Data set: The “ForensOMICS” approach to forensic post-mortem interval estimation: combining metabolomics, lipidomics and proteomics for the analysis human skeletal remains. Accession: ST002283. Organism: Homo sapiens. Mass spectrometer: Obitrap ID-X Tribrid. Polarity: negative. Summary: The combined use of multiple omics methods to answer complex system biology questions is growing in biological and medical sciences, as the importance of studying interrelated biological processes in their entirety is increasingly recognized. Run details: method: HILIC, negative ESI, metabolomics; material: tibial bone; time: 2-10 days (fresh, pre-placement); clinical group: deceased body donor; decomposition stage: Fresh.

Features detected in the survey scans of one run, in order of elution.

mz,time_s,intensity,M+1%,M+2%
412.121,454,6.4e4,26,-
377.242,454,3.3e4,-,-
644.848,454,3.0e4,-,-
707.544,454,1.5e5,49,-
892.615,454,5.2e4,49,-
751.407,454,5.0e4,-,-
709.361,454,4.4e4,-,-
963.598,454,4.1e4,-,-
755.542,454,3.4e4,-,-
441.279,454,3.2e4,-,-
977.637,455,1.5e5,59,18
776.956,455,1.3e5,88,-
772.374,455,7.1e4,-,-
1019.609,455,5.4e4,55,-
810.950,455,4.7e4,79,-
1045.623,455,3.5e4,-,-
755.350,455,3.0e4,-,-
570.508,455,6.9e4,35,-
1119.256,455,3.6e4,90,-
560.479,455,3.4e4,-,-
1089.238,456,8.6e4,94,-
631.345,456,3.8e4,-,-
941.593,456,3.2e4,-,-
797.398,456,3.2e4,-,-
1091.236,457,1.0e5,66,42
1116.256,457,6.5e4,101,89
777.960,457,5.5e4,-,-
633.341,457,5.2e4,-,-
989.614,457,4.3e4,-,-
484.328,457,4.2e4,-,-
721.410,457,4.2e4,-,-
543.439,457,4.2e4,-,-
789.473,457,3.0e4,-,-
921.627,457,9.4e4,54,17
873.607,457,6.2e4,51,-
762.454,457,4.2e4,-,-
799.425,457,3.7e4,-,-
845.414,457,3.4e4,-,-
716.520,457,3.3e4,-,-
1168.255,457,3.1e4,90,-
912.603,457,3.0e4,-,-
722.406,458,4.0e4,-,-
766.535,458,6.4e4,46,-
439.281,459,8.2e4,-,-
578.867,459,8.0e4,-,-
829.578,459,6.0e4,-,-
844.412,459,5.0e4,-,-
752.409,459,3.2e4,-,-
483.326,459,1.2e5,-,-
898.574,459,5.6e4,52,-
612.298,459,3.3e4,-,-
966.560,459,3.1e4,-,-
601.524,460,3.2e4,-,-
723.407,460,3.2e4,-,-
886.459,460,3.1e4,-,-
919.597,460,3.0e4,-,-
590.489,460,9.6e4,41,36
570.463,460,7.0e4,-,-
556.484,460,5.8e4,-,-
617.509,460,4.7e4,-,-
714.841,461,3.3e4,-,-
644.849,461,3.0e4,-,-
742.537,461,3.0e4,-,-
580.492,462,1.3e5,43,-
921.707,462,3.0e4,-,-
616.428,462,1.6e5,55,-
695.493,462,1.0e5,-,-
627.537,462,8.1e4,-,-
621.470,462,7.2e4,-,-
792.572,462,4.4e4,-,-
876.619,462,3.5e4,-,-
830.684,463,1.5e5,-,-
732.437,463,1.5e5,42,-
595.485,463,1.4e5,53,-
700.492,463,1.1e5,-,-
878.661,463,9.6e4,-,-
774.484,463,8.9e4,-,-
572.427,463,8.8e4,-,-
650.865,463,8.0e4,-,-
608.502,463,6.6e4,-,-
786.840,463,4.3e4,-,-
682.503,463,4.1e4,-,-
526.865,463,3.3e4,-,-
520.847,463,3.2e4,-,-
586.501,463,1.6e5,-,-
579.546,463,7.7e4,-,-
587.514,463,7.3e4,-,-
610.502,463,4.5e4,-,-
664.415,463,3.5e4,-,-
568.629,463,3.3e4,-,-
618.426,464,1.5e5,45,-
712.465,464,1.1e5,51,-
661.398,464,4.0e4,-,-
790.402,464,4.0e4,-,-
620.462,464,3.4e4,-,-
683.504,464,3.0e4,-,-
694.490,464,1.6e5,-,-
699.491,464,1.2e5,-,-
640.466,464,1.1e5,43,40
690.532,464,9.5e4,-,-
